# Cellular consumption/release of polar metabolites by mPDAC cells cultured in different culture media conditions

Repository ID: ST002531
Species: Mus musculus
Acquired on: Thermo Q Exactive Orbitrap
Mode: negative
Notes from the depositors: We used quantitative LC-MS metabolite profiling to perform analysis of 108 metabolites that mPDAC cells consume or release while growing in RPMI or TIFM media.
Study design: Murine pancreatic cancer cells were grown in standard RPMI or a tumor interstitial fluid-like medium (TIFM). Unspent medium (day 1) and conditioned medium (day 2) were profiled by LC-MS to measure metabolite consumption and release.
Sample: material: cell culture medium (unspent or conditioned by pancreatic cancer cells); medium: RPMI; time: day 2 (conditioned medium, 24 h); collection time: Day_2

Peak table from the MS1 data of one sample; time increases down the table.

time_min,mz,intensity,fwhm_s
7.28,159.514,9.0e4,10
7.28,108.007,3.7e4,21
7.28,188.450,3.2e4,8
7.28,138.024,3.1e4,10
7.28,271.368,2.6e4,8
7.28,227.528,2.5e4,32
7.28,85.191,2.5e4,24
7.28,107.017,2.4e4,22
7.28,89.027,2.4e4,11
7.28,224.271,2.2e4,8
7.30,304.000,2.0e5,38
7.30,128.022,1.7e5,6
7.30,553.815,4.6e4,7
7.30,335.022,3.5e4,7
7.30,668.035,2.5e4,7
7.32,128.052,1.1e5,18
7.32,201.115,9.6e4,42
7.32,129.056,5.7e4,14
7.32,380.981,5.4e4,45
7.32,130.043,4.7e4,5
7.32,309.016,4.5e4,39
7.32,121.005,2.8e4,13
7.32,523.385,2.7e4,7
7.32,261.015,2.3e4,11
7.34,196.024,1.1e5,17
7.34,228.971,6.5e4,30
7.34,163.083,4.4e4,12
7.34,142.984,3.7e4,18
7.34,149.996,2.1e4,46
7.34,155.036,1.9e4,12
7.36,88.005,1.3e5,31
7.36,256.088,7.1e4,20
7.36,159.517,4.9e4,20
7.36,152.979,2.9e4,11
7.36,137.025,2.5e4,11
7.36,118.967,2.4e4,10
7.36,271.064,2.2e4,16
7.36,256.929,2.1e4,12
7.38,384.998,6.4e4,48
7.38,304.007,5.8e4,39
7.38,190.957,4.6e4,18
7.38,80.975,3.9e4,16
7.38,128.981,3.6e4,19
7.40,112.986,1.1e5,13
7.40,187.074,5.9e4,7
7.40,404.889,2.0e4,10
7.42,84.991,1.5e5,16
7.42,91.007,6.2e4,8
7.42,131.037,5.0e4,8
7.42,194.097,4.9e4,10
7.42,159.060,4.8e4,7
7.42,79.031,4.5e4,30
7.42,219.965,3.5e4,11
7.42,116.036,2.7e4,10
7.42,184.995,2.3e4,7
7.44,149.048,2.0e5,7
7.44,126.021,1.2e5,8
7.44,320.014,8.6e4,8
7.44,151.064,6.9e4,7
7.44,91.001,5.8e4,8
7.44,136.041,5.0e4,24
7.44,323.015,4.9e4,10
7.44,326.911,3.7e4,12
7.44,395.976,3.5e4,8
7.44,91.008,3.2e4,8
7.44,266.080,2.9e4,7
7.44,193.301,2.8e4,7
7.44,94.978,2.6e4,5
7.44,114.020,2.5e4,12
7.44,220.962,2.2e4,10
7.46,317.998,2.1e5,8
7.46,176.004,1.7e5,8
7.46,119.036,5.9e4,11
7.46,349.970,4.4e4,8
7.46,278.932,3.8e4,13
7.48,274.882,5.5e4,74
7.48,150.964,3.5e4,19
7.48,296.943,2.8e4,6
7.48,189.042,2.3e4,12
7.50,124.992,2.1e5,8
7.50,273.885,1.1e5,43
7.50,298.959,8.1e4,8
7.50,161.068,5.3e4,12
7.50,252.094,3.0e4,8
7.50,179.086,2.9e4,12
7.50,123.990,2.7e4,18
7.50,322.011,2.1e4,14
7.52,192.913,1.0e5,78
7.52,127.949,4.1e4,8
7.52,270.891,3.0e4,55
7.52,182.059,2.6e4,10
7.52,181.909,2.5e4,12
7.54,76.971,2.0e5,7
7.54,243.064,4.4e4,14
7.54,428.841,3.1e4,24
7.54,173.083,2.8e4,14
7.54,297.155,2.7e4,18
7.54,143.036,2.5e4,14
7.54,242.963,2.1e4,40
7.56,259.078,1.1e5,11
7.56,433.044,3.6e4,8
7.56,107.935,2.2e4,41
7.56,157.125,2.2e4,33
7.58,350.863,1.0e5,42
7.58,263.146,9.1e4,12
7.58,261.139,3.0e4,8
7.58,166.995,2.6e4,14
7.60,373.006,8.5e4,10
7.60,215.069,5.2e4,13
7.60,346.959,3.9e4,17
7.60,94.972,3.5e4,7
7.60,339.994,3.3e4,10
7.60,316.120,2.1e4,6
7.60,126.906,1.9e4,26
7.62,199.039,2.2e5,11
7.62,115.004,3.0e4,14
7.62,103.023,2.5e4,11
7.62,94.972,2.0e4,17
7.64,166.027,2.0e5,11
7.64,171.068,1.3e5,13
7.64,172.993,8.0e4,12
7.64,157.027,6.0e4,13
7.64,320.898,3.9e4,25
7.64,270.113,3.6e4,11
7.64,424.016,3.2e4,7
7.64,365.990,2.7e4,11
7.64,206.952,2.6e4,36
7.64,94.989,2.3e4,19
7.64,314.933,2.3e4,31
7.64,255.883,1.9e4,37
7.66,162.044,1.2e5,11
7.66,276.934,7.3e4,36
7.66,162.961,4.4e4,14
7.66,237.952,3.9e4,36
7.66,294.906,2.1e4,32
7.66,161.922,1.9e4,12
7.68,241.107,5.4e4,13
7.68,336.010,3.8e4,12
7.68,291.039,2.7e4,13
7.68,156.068,2.0e4,19
7.70,249.105,4.7e4,16
7.70,212.061,3.0e4,14
7.70,124.002,2.9e4,32
7.70,117.070,2.4e4,12
7.70,436.861,2.1e4,24
7.70,200.056,2.0e4,8
7.70,339.107,2.0e4,17
7.72,159.067,3.8e4,36
7.72,458.063,3.4e4,14
7.72,423.072,2.8e4,12
7.72,474.846,2.3e4,19
7.72,104.004,2.3e4,23
7.72,90.972,2.3e4,32
7.72,292.036,2.2e4,11
7.74,186.079,6.5e4,13
7.74,368.017,3.2e4,11
7.74,81.046,2.5e4,36
7.74,865.165,2.0e4,18
7.74,160.951,1.9e4,31
7.76,94.984,6.7e4,12
7.76,101.025,5.4e4,16
7.76,325.187,5.0e4,45
7.76,233.976,2.8e4,34
7.76,284.270,2.2e4,17
7.76,412.095,2.1e4,36
7.78,298.093,4.6e4,10
7.78,423.986,3.1e4,8
7.78,208.061,3.0e4,17
7.78,215.058,2.7e4,7
7.78,172.966,2.3e4,7
7.78,167.059,2.3e4,36
7.80,298.916,6.6e4,31
7.80,228.934,5.4e4,30
7.80,528.055,4.9e4,14
7.80,311.904,4.2e4,31
7.80,156.044,4.0e4,11
7.80,330.864,3.8e4,11
7.80,134.974,3.7e4,18
7.80,275.937,2.9e4,32
7.80,485.137,2.7e4,31
7.80,156.945,2.7e4,19
7.80,337.901,2.5e4,31
7.82,254.884,1.5e5,38
7.82,252.886,1.4e5,37
7.82,198.956,1.3e5,38
7.82,210.933,1.1e5,24
7.82,292.894,6.9e4,16
7.82,277.966,6.6e4,32
7.82,290.896,4.2e4,31
7.82,288.911,3.0e4,13
7.82,420.858,2.4e4,13
7.82,406.906,2.2e4,31
7.82,199.956,2.1e4,32
7.82,343.066,2.1e4,16
7.84,135.946,7.0e4,34
7.84,122.969,6.7e4,32
7.84,184.970,4.5e4,36
7.84,362.061,4.2e4,13
7.84,414.879,3.7e4,17
7.84,347.025,3.7e4,8
